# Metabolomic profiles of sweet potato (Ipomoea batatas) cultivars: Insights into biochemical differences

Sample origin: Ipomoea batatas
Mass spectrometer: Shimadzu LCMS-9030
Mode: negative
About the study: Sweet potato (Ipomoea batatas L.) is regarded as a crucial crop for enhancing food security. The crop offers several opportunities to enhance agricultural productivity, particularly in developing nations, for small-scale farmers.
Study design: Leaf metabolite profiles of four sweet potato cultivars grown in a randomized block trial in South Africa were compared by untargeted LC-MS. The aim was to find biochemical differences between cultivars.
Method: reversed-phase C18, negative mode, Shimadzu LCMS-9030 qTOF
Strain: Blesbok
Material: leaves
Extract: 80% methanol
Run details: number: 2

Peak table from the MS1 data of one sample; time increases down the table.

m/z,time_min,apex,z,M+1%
709.1432,3.73,2.3e3,1,45
901.2416,3.73,1.5e3,-,-
526.1132,3.73,1.4e3,2,66
317.0702,3.73,1.1e3,-,-
413.1105,3.73,8.9e2,-,-
797.2511,3.73,8.4e2,-,-
514.6153,3.74,3.2e3,-,-
999.2236,3.74,2.5e3,-,-
545.1327,3.74,2.4e3,-,-
530.1251,3.74,1.7e3,2,44
675.1414,3.74,1.7e3,-,-
733.2392,3.74,1.6e3,1,44
449.2034,3.74,1.5e3,-,-
666.6485,3.74,1.1e3,2,105
625.2968,3.74,1.0e3,-,-
587.1050,3.74,9.6e2,-,-
689.1356,3.74,9.6e2,-,-
522.1086,3.74,9.3e2,-,-
441.1411,3.74,2.8e3,1,26
465.1168,3.74,2.6e3,-,-
425.1125,3.74,2.4e3,1,30
635.1622,3.74,2.4e3,1,45
475.1462,3.74,2.1e3,-,-
665.1654,3.74,2.0e3,-,-
803.1852,3.74,1.8e3,-,-
659.1268,3.74,1.7e3,-,-
978.2057,3.74,1.7e3,-,-
691.1439,3.74,1.5e3,-,-
347.0782,3.74,1.2e3,-,-
523.6199,3.74,1.1e3,-,-
698.1696,3.74,9.4e2,-,-
385.1647,3.74,9.4e2,-,-
283.0860,3.74,9.1e2,-,-
438.1400,3.74,9.0e2,-,-
463.1256,3.74,8.8e2,-,-
727.1860,3.74,8.4e2,-,-
561.1259,3.74,3.3e3,1,38
563.2363,3.74,2.9e3,-,-
725.1730,3.74,2.2e3,1,40
707.1646,3.74,2.1e3,1,50
605.1489,3.74,2.0e3,-,-
467.1160,3.74,1.2e3,-,-
553.2075,3.74,1.2e3,-,-
866.1893,3.74,9.9e2,-,-
349.1872,3.74,9.4e2,-,-
601.1609,3.74,8.8e2,-,-
503.1776,3.74,8.7e2,-,-
699.1591,3.74,8.6e2,-,-
597.1298,3.75,1.9e3,-,-
357.2149,3.75,1.4e3,-,-
507.1511,3.75,1.4e3,-,-
664.1407,3.75,1.4e3,-,-
547.1084,3.75,1.3e3,-,-
297.0985,3.75,1.3e3,-,-
531.2399,3.75,1.2e3,-,-
225.1132,3.75,1.2e3,-,-
586.2518,3.75,1.1e3,-,-
650.1540,3.75,1.1e3,-,-
357.0618,3.75,1.1e3,-,-
855.1971,3.75,1.0e3,-,-
539.1173,3.75,9.8e2,-,-
546.1343,3.75,9.6e2,-,-
641.1528,3.75,9.3e2,-,-
497.1294,3.75,8.6e2,-,-
498.1195,3.75,3.2e3,1,38
403.0677,3.75,3.2e3,1,27
393.0385,3.75,3.2e3,1,26
383.1390,3.75,2.3e3,-,-
437.2032,3.75,2.3e3,-,-
457.1359,3.75,1.6e3,-,-
413.1461,3.75,1.5e3,-,-
715.1330,3.75,1.3e3,-,-
613.1254,3.75,1.1e3,-,-
787.1763,3.75,1.1e3,-,-
757.1938,3.75,1.1e3,-,-
804.1897,3.75,9.1e2,-,-
575.0182,3.75,8.4e2,-,-
743.1798,3.75,8.4e2,-,-
461.1670,3.75,2.9e3,1,24
583.1510,3.75,9.3e2,-,-
477.2349,3.75,9.3e2,-,-
875.1985,3.75,9.2e2,-,-
822.1951,3.76,3.0e3,-,-
985.2118,3.76,1.4e3,1,72
941.2411,3.76,1.1e3,-,-
346.0705,3.76,9.6e2,-,-
755.1882,3.76,2.8e3,1,47
763.2102,3.76,2.6e3,1,43
833.1977,3.76,1.4e3,1,41
573.0572,3.76,1.2e3,-,-
903.2603,3.76,9.4e2,-,-
357.1198,3.76,8.5e2,-,-
855.2317,3.77,1.1e3,-,-
853.2239,3.77,1.1e3,-,-
881.1802,3.77,1.0e3,-,-
799.2140,3.77,1.0e3,-,-
857.2526,3.77,9.0e2,-,-
517.7843,3.77,1.3e3,-,-
518.0742,3.77,1.2e3,-,-
439.1089,3.77,1.2e3,-,-
